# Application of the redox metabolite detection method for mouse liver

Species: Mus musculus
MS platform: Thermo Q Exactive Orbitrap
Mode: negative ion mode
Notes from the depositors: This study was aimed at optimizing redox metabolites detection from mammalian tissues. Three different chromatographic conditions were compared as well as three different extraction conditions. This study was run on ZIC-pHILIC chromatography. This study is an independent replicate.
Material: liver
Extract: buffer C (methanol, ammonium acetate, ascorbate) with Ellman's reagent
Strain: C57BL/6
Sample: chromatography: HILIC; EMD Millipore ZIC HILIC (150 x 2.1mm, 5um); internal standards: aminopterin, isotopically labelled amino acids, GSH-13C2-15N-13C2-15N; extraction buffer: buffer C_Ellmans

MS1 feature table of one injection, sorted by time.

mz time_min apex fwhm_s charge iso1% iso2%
426.938 8.75 5.2e5 3 1 16 11
169.992 8.75 5.0e5 6 - - -
353.090 8.75 5.0e5 14 1 12 2
373.082 8.75 4.3e5 18 - - -
366.110 8.75 4.2e5 23 - - -
152.989 8.75 4.1e5 6 - - -
149.046 8.75 3.1e5 31 - - -
143.556 8.75 2.5e5 12 - - -
260.992 8.75 2.4e5 3 - - -
138.986 8.75 2.3e5 6 - - -
416.947 8.75 2.0e5 3 - - -
180.060 8.75 1.8e5 25 - - -
176.044 8.75 1.8e5 13 - - -
229.987 8.75 1.8e5 3 - - -
350.976 8.75 1.7e5 3 - - -
394.068 8.75 1.6e5 7 - - -
352.094 8.75 1.4e5 12 - - -
364.991 8.75 1.4e5 3 - - -
369.028 8.75 1.2e5 7 - - -
181.029 8.75 1.1e5 12 - - -
276.987 8.75 1.1e5 4 - - -
84.009 8.75 1.1e5 109 - - -
377.043 8.75 1.0e5 6 - - -
663.153 8.75 9.4e4 13 1 53 -
685.137 8.75 9.0e4 14 - - -
178.044 8.75 8.6e4 16 - - -
313.061 8.75 8.0e4 12 - - -
254.698 8.75 7.9e4 4 - - -
273.007 8.75 7.4e4 16 - - -
231.099 8.75 7.3e4 10 - - -
527.043 8.75 6.4e4 7 - - -
472.064 8.75 6.4e4 12 - - -
412.091 8.75 5.5e4 7 - - -
398.956 8.75 5.5e4 4 - - -
399.061 8.75 5.4e4 13 - - -
103.999 8.75 4.7e4 6 - - -
362.993 8.75 4.7e4 3 - - -
309.174 8.75 4.7e4 7 - - -
171.066 8.75 4.4e4 6 - - -
343.967 8.75 4.4e4 4 - - -
321.985 8.75 4.4e4 7 - - -
562.168 8.75 4.2e4 9 - - -
305.065 8.77 1.5e5 10 1 5 -
310.102 8.78 2.3e5 11 - - -
547.169 8.78 2.2e5 12 1 30 -
217.029 8.78 2.0e5 7 - - -
334.126 8.78 2.0e5 9 - - -
365.052 8.78 1.9e5 12 - - -
332.057 8.78 1.8e5 9 - - -
686.103 8.78 1.7e5 12 1 34 -
421.587 8.78 1.4e5 6 2 50 -
331.052 8.78 9.8e4 16 - - -
355.050 8.78 8.4e4 10 - - -
227.992 8.78 7.7e4 9 - - -
98.025 8.78 6.6e4 30 - - -
461.078 8.78 5.8e4 4 - - -
331.055 8.78 5.8e4 13 - - -
290.125 8.78 5.7e4 6 - - -
571.151 8.78 5.5e4 9 - - -
86.033 8.78 5.4e4 9 - - -
346.126 8.78 4.4e4 12 - - -
224.083 8.78 4.0e4 7 - - -
289.117 8.78 4.0e4 7 - - -
368.109 8.80 2.0e5 24 - - -
235.121 8.80 4.3e4 12 - - -
546.172 8.80 3.7e4 21 - - -
125.001 8.80 2.2e5 9 - - -
341.073 8.80 1.8e5 9 - - -
110.025 8.80 1.6e5 67 - - -
163.074 8.80 1.2e5 9 - - -
205.160 8.80 1.0e5 36 - - -
374.087 8.80 6.9e4 7 - - -
155.059 8.80 6.1e4 9 - - -
73.793 8.80 5.0e4 10 - - -
73.792 8.80 4.8e4 9 - - -
254.015 8.80 4.6e4 6 - - -
266.151 8.80 3.9e4 18 - - -
331.555 8.83 5.9e5 14 - - -
289.124 8.83 4.6e5 11 - - -
96.978 8.83 1.2e5 13 - - -
137.036 8.83 6.8e4 13 - - -
352.076 8.83 4.9e4 5 - - -
393.065 8.83 3.7e4 4 - - -
362.078 8.85 5.8e5 10 - - -
349.059 8.85 2.0e5 6 - - -
161.009 8.85 1.3e5 18 - - -
172.958 8.85 1.0e5 9 - - -
151.527 8.85 9.7e4 10 - - -
228.205 8.85 8.5e4 6 - - -
269.088 8.85 5.5e4 19 - - -
254.078 8.85 5.0e4 10 - - -
551.067 8.85 4.8e4 6 - - -
342.077 8.85 4.4e4 3 - - -
478.069 8.87 1.1e5 7 - - -
385.063 8.88 3.2e5 22 - - -
260.993 8.88 1.8e5 3 1 24 -
276.987 8.88 1.6e5 4 - - -
168.082 8.88 1.6e5 183 - - -
413.136 8.88 1.3e5 5 - - -
258.985 8.88 1.2e5 4 - - -
102.020 8.88 1.2e5 13 - - -
529.086 8.88 1.0e5 7 - - -
339.058 8.88 9.1e4 7 - - -
245.013 8.88 6.9e4 7 - - -
390.049 8.88 5.6e4 4 - - -
520.036 8.88 5.5e4 4 - - -
227.071 8.88 4.8e4 4 - - -
286.920 8.88 4.3e4 4 - - -
397.045 8.88 4.1e4 4 - - -
539.025 8.88 3.8e4 4 - - -
349.042 8.90 6.1e4 6 - - -
267.233 8.90 4.7e4 7 - - -
373.039 8.90 5.3e5 23 1 38 103
130.062 8.90 2.5e5 13 - - -
196.984 8.90 1.5e5 186 - - -
334.071 8.90 8.0e4 7 - - -
371.066 8.90 6.4e4 6 - - -
506.097 8.90 6.1e4 6 - - -
515.232 8.90 5.9e4 18 - - -
268.104 8.90 5.9e4 4 - - -
353.993 8.90 5.7e4 7 - - -
88.988 8.90 5.7e4 9 - - -
382.063 8.90 5.7e4 6 - - -
235.122 8.90 5.3e4 4 - - -
603.084 8.90 5.2e4 7 - - -
314.100 8.90 5.0e4 4 - - -
372.032 8.90 5.0e4 4 - - -
357.027 8.90 4.8e4 7 - - -
280.236 8.90 4.7e4 4 - - -
514.019 8.90 4.1e4 4 - - -
365.037 8.93 2.7e5 9 - - -
115.040 8.93 2.7e5 57 - - -
130.051 8.93 2.3e5 16 - - -
487.201 8.93 1.3e5 10 - - -
310.126 8.93 1.1e5 12 - - -
122.025 8.93 1.0e5 55 - - -
386.066 8.93 9.1e4 4 - - -
347.075 8.93 7.5e4 4 - - -
278.999 8.93 7.5e4 7 - - -
393.013 8.93 7.3e4 4 - - -
316.117 8.93 6.9e4 9 - - -
309.174 8.93 6.2e4 4 - - -
469.018 8.93 6.0e4 4 - - -
286.978 8.93 5.5e4 4 - - -
374.054 8.93 5.1e4 4 - - -
442.184 8.93 5.1e4 4 - - -
125.018 8.95 5.3e5 22 - - -
189.004 8.95 3.1e5 21 - - -
87.045 8.95 2.0e5 287 - - -
72.993 8.95 1.5e5 13 - - -
436.159 8.95 8.3e4 7 - - -
273.000 8.95 7.8e4 4 - - -
226.049 8.95 7.2e4 4 - - -
231.099 8.95 6.6e4 4 - - -
269.088 8.95 6.3e4 4 - - -
112.988 8.97 2.2e5 7 - - -
242.080 8.97 1.8e5 15 - - -
603.160 8.97 1.2e5 9 - - -
538.083 8.97 1.1e5 4 - - -
239.060 8.97 1.1e5 9 - - -
235.170 8.97 1.0e5 18 - - -
72.017 8.97 9.5e4 25 - - -
391.033 8.97 9.5e4 6 - - -
74.991 8.97 9.5e4 7 - - -
308.981 8.97 9.3e4 4 - - -
383.047 8.97 9.1e4 4 - - -
376.042 8.97 8.6e4 11 - - -
437.020 8.97 8.5e4 4 - - -
506.125 8.97 8.4e4 4 - - -
303.039 8.97 6.6e4 4 - - -
403.093 8.97 6.3e4 16 - - -
256.096 9.00 4.2e5 12 1 3 -
114.028 9.00 3.3e5 31 - - -
125.024 9.00 2.4e5 30 - - -
197.022 9.00 2.3e5 15 - - -
350.049 9.00 2.0e5 10 - - -
328.117 9.00 1.9e5 7 - - -
93.035 9.00 1.7e5 85 - - -
404.113 9.00 1.5e5 6 - - -
86.001 9.00 1.4e5 6 - - -
575.146 9.00 1.1e5 4 - - -
519.980 9.00 9.3e4 4 - - -
354.100 9.00 8.8e4 4 - - -
364.991 9.00 7.8e4 4 - - -
124.002 9.02 5.3e5 9 - - -
361.048 9.02 3.2e5 25 1 21 -
493.053 9.02 1.9e5 15 - - -
382.115 9.02 1.7e5 6 - - -
441.180 9.02 1.6e5 9 - - -
368.038 9.02 1.2e5 10 - - -
354.065 9.02 9.9e4 4 - - -
473.186 9.02 9.1e4 4 - - -
323.025 9.02 8.6e4 4 - - -
349.064 9.02 7.7e4 4 - - -
95.014 9.05 4.5e5 38 - - -
83.014 9.05 3.7e5 25 - - -
73.030 9.05 3.3e5 31 - - -
353.096 9.05 2.5e5 11 - - -
557.144 9.05 1.8e5 11 1 13 -
433.132 9.05 1.6e5 7 - - -
526.119 9.05 1.5e5 9 1 9 -
608.161 9.05 1.5e5 10 - - -
313.062 9.05 1.3e5 4 - - -
319.100 9.05 1.2e5 4 - - -
305.065 9.05 1.0e5 4 - - -
597.087 9.05 7.9e4 4 - - -
679.142 9.07 5.4e4 18 - - -
131.035 9.07 6.2e5 38 - - -
693.123 9.07 5.0e5 10 1 26 5
197.007 9.07 3.3e5 28 - - -
304.071 9.07 3.2e5 4 - - -
112.988 9.07 2.3e5 9 - - -
80.965 9.07 2.1e5 13 - - -
501.217 9.07 1.3e5 16 - - -
618.070 9.07 8.5e4 6 - - -
239.060 9.07 8.5e4 4 - - -
234.992 9.07 8.2e4 4 - - -
211.002 9.10 4.7e5 10 - - -
721.104 9.10 4.0e5 13 - - -
353.062 9.10 3.5e5 21 - - -
678.139 9.10 2.7e5 16 - - -
596.086 9.10 2.5e5 12 - - -
253.002 9.10 2.3e5 7 - - -
157.014 9.10 2.1e5 6 - - -
346.078 9.10 1.6e5 12 - - -
407.013 9.12 5.9e5 15 1 20 -
99.009 9.12 5.2e5 31 - - -
175.051 9.12 5.0e5 12 - - -
175.046 9.12 4.6e5 4 - - -
174.998 9.12 3.4e5 10 - - -
117.008 9.12 2.3e5 12 - - -
86.001 9.12 2.2e5 9 - - -
115.040 9.12 1.8e5 513 - - -
544.070 9.12 1.4e5 13 - - -
319.100 9.12 1.3e5 4 - - -
273.000 9.12 1.2e5 4 - - -
577.040 9.12 1.1e5 4 - - -
316.035 9.12 1.1e5 6 - - -
323.025 9.12 1.1e5 4 - - -
111.009 9.15 6.1e5 38 - - -
125.004 9.15 5.2e5 18 - - -
228.081 9.15 1.5e5 19 - - -
235.170 9.15 1.0e5 4 - - -
231.972 9.15 1.0e5 4 - - -
322.022 9.17 6.3e5 22 - - -
749.086 9.17 2.8e5 7 - - -
624.069 9.17 2.4e5 15 - - -
393.049 9.17 1.9e5 6 - - -
408.004 9.17 1.1e5 15 - - -
362.051 9.17 9.4e4 4 - - -
237.125 9.17 9.3e4 4 - - -
530.073 9.17 9.3e4 4 - - -
337.995 9.17 8.2e4 4 - - -
326.188 9.17 7.3e4 4 - - -
625.952 9.19 6.1e4 7 - - -
626.064 9.19 4.8e4 13 - - -
519.979 9.19 4.8e5 5 1 25 8
340.125 9.19 4.7e5 5 1 17 -
260.992 9.19 4.4e5 4 1 5 -
276.987 9.19 3.3e5 3 - - -
465.140 9.19 2.5e5 4 - - -
106.981 9.19 2.0e5 13 - - -
350.976 9.19 1.8e5 5 - - -
264.160 9.19 1.7e5 7 - - -
380.073 9.19 1.6e5 14 - - -
539.025 9.19 1.6e5 5 - - -
521.033 9.19 1.4e5 9 - - -
321.985 9.19 1.4e5 6 - - -
261.150 9.19 1.2e5 12 - - -
503.055 9.19 1.0e5 4 - - -
527.043 9.19 8.5e4 6 - - -
303.974 9.19 8.3e4 4 - - -
463.002 9.19 7.7e4 4 - - -
275.979 9.19 7.4e4 3 - - -
389.014 9.19 6.6e4 4 - - -
124.013 9.22 6.0e5 7 - - -
138.020 9.22 5.4e5 18 - - -
138.986 9.22 4.6e5 4 - - -
378.073 9.22 2.9e5 12 - - -
184.979 9.22 2.2e5 13 - - -
112.987 9.22 1.8e5 9 - - -
364.991 9.22 1.7e5 3 - - -
72.993 9.22 1.5e5 7 - - -
269.249 9.22 8.5e4 8 - - -
411.985 9.22 7.8e4 4 - - -
275.013 9.22 7.7e4 6 - - -
383.101 9.22 7.7e4 4 - - -
286.978 9.22 7.2e4 4 - - -
625.070 9.22 6.9e4 9 - - -
343.077 9.22 6.3e4 12 - - -
309.174 9.22 5.9e4 3 - - -
362.994 9.24 1.0e5 6 - - -
665.071 9.24 4.5e4 13 1 27 -
201.021 9.24 2.4e5 12 - - -
185.987 9.24 2.2e5 16 - - -
175.058 9.24 1.4e5 4 - - -
354.992 9.24 7.7e4 15 - - -
121.017 9.24 6.5e4 9 - - -
272.008 9.24 6.3e4 4 - - -
254.221 9.24 5.7e4 4 - - -
365.136 9.24 5.5e4 4 - - -
369.058 9.24 5.3e4 4 - - -
392.053 9.24 4.9e4 4 - - -
298.047 9.24 4.5e4 3 - - -
458.081 9.27 2.3e5 22 1 24 -
175.039 9.27 1.6e5 9 - - -
175.051 9.27 1.4e5 7 - - -
193.035 9.27 1.2e5 7 - - -
123.970 9.27 7.3e4 6 - - -
375.004 9.27 6.8e4 4 - - -
376.042 9.27 6.2e4 6 - - -
325.126 9.27 5.6e4 13 - - -
395.064 9.27 5.1e4 14 - - -
443.105 9.27 4.5e4 9 - - -
381.074 9.27 3.9e4 4 - - -
231.981 9.27 3.9e4 6 - - -
319.048 9.27 3.8e4 7 - - -
121.041 9.29 3.0e5 28 - - -
80.965 9.29 2.4e5 45 - - -
267.072 9.29 1.6e5 15 - - -
73.570 9.29 1.5e5 12 - - -
542.059 9.29 1.4e5 12 - - -
912.136 9.29 1.3e5 7 - - -
146.059 9.29 1.2e5 10 - - -
109.041 9.29 1.1e5 9 - - -
253.057 9.29 8.9e4 12 - - -
144.078 9.29 8.7e4 12 - - -
840.145 9.29 7.9e4 4 - - -
292.059 9.29 6.1e4 10 - - -
349.042 9.29 5.8e4 6 - - -
91.040 9.29 4.4e4 28 - - -
369.068 9.29 4.2e4 3 - - -
245.087 9.29 4.2e4 4 - - -
164.000 9.32 1.2e5 9 - - -
235.170 9.32 1.1e5 36 1 20 -
73.568 9.32 1.0e5 12 - - -
340.561 9.32 8.7e4 11 - - -
161.009 9.32 7.9e4 27 - - -
103.040 9.32 5.3e4 31 - - -
558.066 9.32 4.2e4 13 - - -
664.109 9.34 2.6e5 14 1 18 -
684.088 9.34 4.1e4 14 - - -
541.057 9.34 6.2e5 13 - - -
196.054 9.34 3.3e5 21 - - -
170.046 9.34 1.7e5 13 - - -
151.527 9.34 1.7e5 34 - - -
167.044 9.34 1.4e5 13 - - -
163.025 9.34 9.9e4 21 - - -
603.084 9.34 9.3e4 12 - - -
113.036 9.34 8.9e4 13 - - -
249.150 9.34 7.9e4 15 - - -
399.096 9.34 7.6e4 5 - - -
166.054 9.34 7.3e4 4 - - -
135.045 9.34 6.5e4 22 - - -
369.057 9.34 6.4e4 4 - - -
274.094 9.34 5.3e4 14 - - -
228.099 9.34 5.0e4 5 - - -
242.078 9.34 4.9e4 5 - - -
562.037 9.34 4.7e4 8 - - -
449.109 9.36 4.9e4 12 - - -
257.982 9.37 5.3e5 3 1 15 12
131.046 9.37 3.6e5 16 - - -
426.938 9.37 3.0e5 3 - - -
364.089 9.37 2.4e5 12 1 18 -
286.060 9.37 1.7e5 3 - - -
144.067 9.37 1.7e5 13 - - -
334.071 9.37 1.7e5 31 - - -
187.109 9.37 1.2e5 9 - - -
506.096 9.37 1.0e5 12 1 19 -
260.992 9.37 9.3e4 3 - - -
130.087 9.37 8.3e4 33 - - -
562.057 9.37 7.0e4 11 1 46 -
683.135 9.37 6.8e4 13 - - -
123.902 9.37 6.5e4 7 - - -
276.987 9.37 6.3e4 3 - - -
339.057 9.37 5.6e4 15 - - -
809.104 9.37 5.0e4 6 - - -
340.125 9.37 5.0e4 3 - - -
95.014 9.37 4.7e4 6 - - -
350.976 9.37 4.6e4 4 - - -
235.122 9.37 4.5e4 24 - - -
284.267 9.37 4.4e4 9 - - -
305.212 9.37 4.3e4 6 - - -
278.999 9.39 1.3e5 30 - - -
299.100 9.39 4.4e4 7 - - -
185.969 9.39 2.1e5 28 - - -
200.056 9.39 1.4e5 12 - - -
130.015 9.39 5.6e4 12 - - -
220.147 9.39 4.9e4 7 - - -
250.145 9.39 4.9e4 9 - - -
175.087 9.39 4.6e4 6 - - -
187.098 9.39 4.5e4 27 - - -
160.062 9.39 4.5e4 12 - - -
127.076 9.39 3.7e4 9 - - -
478.069 9.41 1.9e5 15 - - -
535.027 9.42 3.3e5 29 - - -
682.132 9.42 2.6e5 14 - - -
202.029 9.42 5.0e4 27 - - -
537.023 9.42 4.9e4 10 - - -
116.035 9.42 4.8e4 16 - - -
